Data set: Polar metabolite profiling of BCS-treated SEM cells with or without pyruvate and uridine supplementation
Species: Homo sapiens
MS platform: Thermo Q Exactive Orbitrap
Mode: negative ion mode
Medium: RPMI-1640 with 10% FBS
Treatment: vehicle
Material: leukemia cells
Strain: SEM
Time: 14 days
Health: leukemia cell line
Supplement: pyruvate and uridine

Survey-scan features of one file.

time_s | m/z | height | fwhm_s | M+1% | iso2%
209 | 125.997 | 1.6e5 | 12 | - | -
209 | 199.948 | 1.4e5 | 10 | - | -
209 | 111.986 | 1.1e5 | 6 | - | -
209 | 312.172 | 7.4e4 | 7 | - | -
211 | 458.976 | 1.2e5 | 25 | - | -
211 | 428.000 | 1.1e5 | 6 | - | -
211 | 400.948 | 7.3e4 | 16 | - | -
211 | 854.888 | 1.3e6 | 21 | - | -
211 | 151.963 | 1.0e6 | 37 | - | -
211 | 856.885 | 4.6e5 | 19 | - | -
211 | 886.859 | 4.2e5 | 12 | - | -
211 | 149.993 | 3.2e5 | 22 | - | -
211 | 165.997 | 2.9e5 | 64 | - | -
211 | 185.155 | 1.8e5 | 15 | - | -
211 | 126.987 | 1.5e5 | 12 | - | -
211 | 282.252 | 9.3e4 | 3 | - | -
212 | 260.923 | 5.4e5 | 31 | - | -
212 | 216.933 | 4.7e5 | 33 | - | -
212 | 178.984 | 4.4e5 | 10 | - | -
212 | 87.045 | 4.1e5 | 112 | - | -
212 | 379.007 | 3.2e5 | 12 | - | -
212 | 106.995 | 2.8e5 | 6 | - | -
212 | 186.965 | 2.5e5 | 13 | - | -
212 | 402.967 | 2.0e5 | 9 | - | -
212 | 167.958 | 1.8e5 | 9 | - | -
212 | 171.066 | 1.4e5 | 13 | - | -
212 | 136.990 | 1.3e5 | 7 | - | -
212 | 105.022 | 1.2e5 | 9 | - | -
214 | 150.986 | 7.1e5 | 32 | - | -
214 | 168.966 | 5.3e5 | 31 | - | -
214 | 220.179 | 3.5e5 | 11 | - | -
214 | 226.018 | 3.2e5 | 3 | - | -
214 | 109.987 | 1.2e5 | 6 | - | -
215 | 430.940 | 2.9e5 | 15 | - | -
215 | 184.894 | 1.8e5 | 12 | - | -
215 | 131.035 | 1.4e5 | 7 | - | -
215 | 370.035 | 1.2e5 | 9 | - | -
217 | 430.930 | 1.1e6 | 32 | 18 | -
217 | 248.973 | 7.1e5 | 7 | - | -
217 | 153.988 | 5.5e5 | 9 | - | -
217 | 139.963 | 3.7e5 | 18 | - | -
217 | 144.959 | 2.6e5 | 15 | - | -
217 | 154.996 | 1.9e5 | 9 | - | -
218 | 427.163 | 2.5e5 | 6 | - | -
218 | 367.971 | 8.6e5 | 32 | - | -
218 | 94.996 | 6.3e5 | 10 | - | -
218 | 73.029 | 5.0e5 | 10 | - | -
218 | 844.897 | 4.8e5 | 16 | - | -
218 | 85.029 | 4.1e5 | 37 | - | -
218 | 138.002 | 3.5e5 | 18 | - | -
218 | 231.954 | 2.7e5 | 12 | - | -
218 | 153.038 | 2.3e5 | 9 | - | -
218 | 83.014 | 2.0e5 | 39 | - | -
218 | 179.055 | 1.9e5 | 7 | - | -
220 | 141.955 | 5.1e5 | 15 | - | -
220 | 220.018 | 4.3e5 | 11 | - | -
220 | 187.960 | 4.1e5 | 19 | - | -
220 | 108.975 | 3.4e5 | 10 | - | -
220 | 87.009 | 3.0e5 | 7 | - | -
220 | 295.964 | 2.2e5 | 13 | - | -
220 | 121.983 | 1.7e5 | 6 | - | -
221 | 155.992 | 1.1e6 | 9 | - | -
221 | 824.911 | 1.1e6 | 26 | - | -
221 | 426.907 | 1.0e6 | 28 | - | -
221 | 101.024 | 1.0e6 | 12 | - | -
221 | 156.966 | 6.5e5 | 35 | - | -
221 | 340.953 | 6.5e5 | 28 | - | -
221 | 200.956 | 6.1e5 | 18 | - | -
221 | 191.020 | 4.1e5 | 27 | - | -
221 | 92.014 | 3.4e5 | 16 | - | -
221 | 148.023 | 3.3e5 | 25 | - | -
221 | 106.736 | 3.3e5 | 24 | - | -
221 | 293.953 | 3.1e5 | 6 | - | -
221 | 291.949 | 2.6e5 | 13 | - | -
222 | 294.960 | 1.1e6 | 38 | - | -
222 | 268.046 | 1.1e6 | 32 | - | -
222 | 426.985 | 8.4e5 | 17 | - | -
222 | 261.958 | 7.4e5 | 10 | - | -
222 | 394.880 | 3.5e5 | 8 | - | -
223 | 230.946 | 1.1e6 | 38 | - | -
223 | 99.009 | 9.3e5 | 15 | - | -
223 | 106.995 | 7.2e5 | 6 | - | -
223 | 339.961 | 7.2e5 | 37 | - | -
223 | 258.089 | 4.8e5 | 6 | - | -
223 | 105.019 | 4.6e5 | 6 | - | -
223 | 426.704 | 3.2e5 | 3 | - | -
223 | 87.996 | 3.0e5 | 7 | - | -
224 | 823.916 | 1.5e6 | 31 | - | -
224 | 114.968 | 1.1e6 | 28 | - | -
224 | 128.964 | 9.1e5 | 35 | - | -
224 | 383.950 | 5.3e5 | 13 | - | -
226 | 155.976 | 6.8e5 | 22 | - | -
226 | 134.007 | 4.8e5 | 9 | - | -
226 | 258.098 | 2.6e5 | 9 | - | -
227 | 175.010 | 6.2e5 | 9 | - | -
227 | 122.002 | 5.5e5 | 9 | - | -
228 | 278.983 | 2.9e5 | 10 | - | -
229 | 136.004 | 1.1e6 | 34 | - | -
229 | 812.923 | 7.8e5 | 16 | - | -
229 | 155.988 | 5.7e5 | 4 | - | -
230 | 106.995 | 1.1e6 | 10 | - | -
230 | 153.988 | 8.4e5 | 6 | - | -
230 | 174.002 | 5.0e5 | 10 | - | -
232 | 258.088 | 1.1e6 | 5 | - | -
232 | 586.991 | 3.4e5 | 6 | - | -
233 | 112.987 | 1.2e6 | 12 | - | -
233 | 167.988 | 9.3e5 | 16 | - | -
233 | 306.843 | 4.9e5 | 3 | - | -
234 | 395.050 | 1.0e6 | 9 | - | -
234 | 106.995 | 1.5e6 | 6 | - | -
234 | 153.007 | 1.1e6 | 34 | - | -
234 | 154.993 | 6.8e5 | 7 | - | -
234 | 155.988 | 6.4e5 | 6 | - | -
236 | 594.977 | 4.1e5 | 9 | - | -
236 | 618.958 | 8.2e5 | 14 | - | -
236 | 82.996 | 6.9e5 | 22 | - | -
236 | 127.971 | 6.8e5 | 31 | - | -
237 | 153.988 | 1.5e6 | 9 | - | -
237 | 353.975 | 7.0e5 | 10 | - | -
239 | 258.099 | 7.1e5 | 9 | - | -
239 | 260.013 | 4.2e5 | 6 | - | -
239 | 273.961 | 3.7e5 | 6 | - | -
239 | 87.996 | 1.3e6 | 7 | - | -
239 | 197.481 | 1.1e6 | 9 | - | -
239 | 164.018 | 1.0e6 | 9 | - | -
239 | 184.022 | 9.1e5 | 12 | - | -
239 | 75.009 | 7.1e5 | 12 | - | -
240 | 185.960 | 1.3e6 | 40 | - | -
240 | 212.017 | 9.0e5 | 9 | - | -
240 | 108.003 | 7.6e5 | 13 | - | -
240 | 168.045 | 6.3e5 | 10 | - | -
240 | 201.996 | 5.9e5 | 6 | - | -
242 | 152.983 | 1.4e6 | 6 | - | -
242 | 150.002 | 1.0e6 | 6 | - | -
242 | 201.021 | 1.0e6 | 15 | - | -
242 | 228.008 | 9.2e5 | 9 | - | -
242 | 416.946 | 6.7e5 | 21 | - | -
243 | 194.011 | 7.7e5 | 7 | - | -
243 | 151.963 | 5.5e5 | 10 | - | -
245 | 812.923 | 1.1e6 | 16 | - | -
245 | 207.982 | 1.0e6 | 21 | - | -
245 | 229.016 | 8.1e5 | 10 | - | -
246 | 175.486 | 9.1e5 | 7 | - | -
246 | 307.127 | 8.3e5 | 8 | - | -
246 | 241.974 | 7.3e5 | 13 | - | -
247 | 229.999 | 4.1e5 | 9 | - | -
248 | 233.977 | 1.1e6 | 6 | - | -
248 | 140.990 | 1.0e6 | 9 | - | -
248 | 214.995 | 9.5e5 | 12 | - | -
248 | 795.941 | 9.2e5 | 6 | - | -
248 | 246.985 | 8.4e5 | 6 | - | -
249 | 307.014 | 6.6e5 | 6 | - | -
251 | 164.017 | 1.2e6 | 7 | - | -
251 | 88.106 | 9.1e5 | 9 | - | -
251 | 136.004 | 8.7e5 | 7 | - | -
252 | 350.953 | 5.4e5 | 15 | - | -
252 | 222.982 | 1.4e6 | 15 | - | -
252 | 260.969 | 1.1e6 | 13 | - | -
252 | 305.978 | 9.8e5 | 10 | - | -
252 | 364.992 | 6.7e5 | 6 | - | -
253 | 214.995 | 1.5e6 | 9 | - | -
253 | 108.003 | 9.5e5 | 13 | - | -
255 | 154.993 | 1.4e6 | 12 | - | -
255 | 618.958 | 1.1e6 | 7 | - | -
256 | 258.099 | 1.4e6 | 4 | - | -
258 | 88.106 | 1.1e6 | 19 | - | -
258 | 306.843 | 8.4e5 | 5 | - | -
259 | 278.983 | 1.1e6 | 10 | - | -
259 | 259.963 | 1.1e6 | 7 | - | -
259 | 136.994 | 9.6e5 | 6 | - | -
259 | 246.985 | 9.3e5 | 8 | - | -
259 | 168.045 | 8.1e5 | 6 | - | -
259 | 198.986 | 7.9e5 | 6 | - | -
259 | 241.974 | 6.9e5 | 9 | - | -
259 | 310.977 | 6.3e5 | 7 | - | -
261 | 307.129 | 9.2e5 | 5 | - | -
261 | 353.975 | 7.3e5 | 7 | - | -
262 | 189.979 | 1.3e6 | 12 | - | -
263 | 364.992 | 5.8e5 | 6 | - | -
264 | 228.008 | 1.3e6 | 18 | - | -
265 | 335.016 | 1.0e6 | 22 | - | -
266 | 307.022 | 1.5e6 | 26 | - | -
267 | 108.003 | 9.6e5 | 7 | - | -
268 | 214.995 | 1.1e6 | 6 | - | -
270 | 352.981 | 1.5e6 | 16 | - | -
270 | 140.990 | 9.6e5 | 7 | - | -
271 | 151.994 | 1.4e6 | 7 | - | -
271 | 139.029 | 9.3e5 | 13 | - | -
271 | 258.874 | 8.7e5 | 10 | - | -
272 | 257.937 | 1.5e6 | 28 | - | -
272 | 350.953 | 7.1e5 | 13 | - | -
272 | 273.961 | 5.7e5 | 7 | - | -
273 | 153.987 | 1.1e6 | 6 | - | -
274 | 273.968 | 9.8e5 | 6 | - | -
274 | 171.996 | 9.3e5 | 6 | - | -
274 | 263.973 | 9.0e5 | 16 | - | -
275 | 241.974 | 9.3e5 | 11 | - | -
275 | 306.843 | 8.1e5 | 8 | - | -
277 | 246.985 | 1.3e6 | 10 | - | -
277 | 229.999 | 1.3e6 | 7 | - | -
